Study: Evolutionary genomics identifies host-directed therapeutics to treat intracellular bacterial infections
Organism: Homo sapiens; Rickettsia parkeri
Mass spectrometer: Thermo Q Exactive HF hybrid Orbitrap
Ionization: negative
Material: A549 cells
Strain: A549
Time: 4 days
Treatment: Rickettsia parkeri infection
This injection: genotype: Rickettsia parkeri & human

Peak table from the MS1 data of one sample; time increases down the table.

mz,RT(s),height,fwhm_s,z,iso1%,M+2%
159.0082,173,4.4e5,29,-,-,-
87.0087,173,3.3e5,4,-,-,-
261.0416,173,1.4e5,19,-,-,-
219.0274,173,2.6e5,16,-,-,-
221.0260,173,1.3e5,19,-,-,-
263.0344,173,1.3e5,15,-,-,-
158.0120,174,2.9e5,22,-,-,-
217.0346,174,1.9e5,18,-,-,-
247.0283,174,1.8e5,20,-,-,-
346.9241,174,1.3e5,19,-,-,-
236.0784,174,7.3e5,11,-,-,-
262.0379,174,2.2e5,21,-,-,-
150.0262,175,5.0e5,24,-,-,-
183.0747,175,2.7e5,5,-,-,-
139.0924,176,1.2e6,11,-,-,-
323.0772,176,1.9e5,12,-,-,-
184.0800,176,1.8e5,8,-,-,-
308.9550,176,1.5e5,15,-,-,-
289.1068,177,7.8e5,12,-,-,-
203.0212,177,6.1e5,21,-,-,-
288.1105,177,3.6e5,14,-,-,-
301.9816,177,1.9e5,10,-,-,-
188.1113,177,1.7e5,10,-,-,-
131.0135,177,1.5e5,21,-,-,-
220.0297,177,1.3e5,22,-,-,-
297.0924,177,1.3e5,9,-,-,-
203.0154,177,1.2e5,19,-,-,-
159.9391,177,1.1e5,49,-,-,-
219.0590,177,1.1e6,24,-,-,-
151.0226,177,1.0e6,3,-,-,-
89.0052,177,7.8e5,26,-,-,-
271.0963,177,5.2e5,13,1,14,-
248.0246,177,4.7e5,19,-,-,-
249.0210,177,4.7e5,19,-,-,-
132.0157,177,4.2e5,7,-,-,-
221.0560,177,3.5e5,21,1,13,-
145.0505,177,3.3e5,23,-,-,-
87.0087,177,2.6e5,3,-,-,-
219.0100,177,1.7e5,38,-,-,-
184.0791,177,1.3e5,11,-,-,-
145.9235,177,1.3e5,63,-,-,-
132.9234,177,1.2e5,68,-,-,-
202.0192,177,1.2e5,16,-,-,-
251.0697,178,5.2e5,17,-,-,-
185.0863,178,2.3e5,14,-,-,-
209.0786,178,1.8e5,11,-,-,-
318.9835,178,1.2e5,26,-,-,-
157.0156,178,1.0e5,19,-,-,-
218.0308,178,4.1e5,23,-,-,-
226.0929,178,3.7e5,10,1,14,40
183.0896,178,3.6e5,9,-,-,-
389.1541,178,3.6e5,9,1,27,-
368.1755,178,3.1e5,9,-,-,-
415.1706,178,3.0e5,17,1,24,-
329.0131,178,2.9e5,14,1,19,-
283.0078,178,1.7e5,10,-,-,-
183.0669,178,1.6e5,14,-,-,-
187.0612,178,1.4e5,6,-,-,-
243.0379,178,1.3e5,15,-,-,-
130.0171,178,1.2e5,24,-,-,-
140.0958,178,1.1e5,11,-,-,-
296.0963,178,1.1e5,11,-,-,-
270.0999,179,2.8e5,13,1,15,27
268.0603,179,1.3e5,12,-,-,-
349.0738,179,9.9e4,14,-,-,-
183.0389,179,6.0e5,2,-,-,-
183.1300,179,5.8e5,3,1,10,-
176.0227,179,2.9e5,19,-,-,-
133.0120,180,9.3e5,35,-,-,-
177.0190,180,3.0e5,22,-,-,-
87.0087,180,2.9e5,5,-,-,-
103.0245,180,2.1e5,21,-,-,-
61.0101,180,1.7e5,15,-,-,-
151.0226,180,9.8e5,3,-,-,-
241.0409,180,3.9e5,15,-,-,-
358.1129,180,3.6e5,9,-,-,-
183.0747,181,2.2e5,3,-,-,-
88.0088,181,2.0e5,28,-,-,-
89.0052,182,7.9e5,19,-,-,-
134.0142,182,3.4e5,29,-,-,-
380.0946,182,1.2e5,8,-,-,-
61.0101,184,1.8e5,17,-,-,-
190.0543,184,1.0e6,9,-,-,-
132.0157,184,3.6e5,9,-,-,-
176.0188,184,1.5e5,15,-,-,-
101.9337,184,1.3e5,75,-,-,-
115.0400,184,4.2e5,19,-,-,-
338.8585,184,2.1e5,23,-,-,-
140.9860,184,1.8e5,28,-,-,-
124.9817,184,1.5e5,26,-,-,-
209.9996,184,1.3e5,19,-,-,-
349.0536,184,1.3e5,12,-,-,-
280.0475,185,1.8e5,14,-,-,-
279.0512,185,9.7e4,14,-,-,-
246.0253,185,1.5e5,17,-,-,-
334.8648,186,6.9e5,20,1,9,97
128.0352,186,2.6e5,31,-,-,-
200.0194,186,2.5e5,14,-,-,-
299.8958,186,1.9e5,22,-,-,-
138.9875,186,1.1e5,26,-,-,-
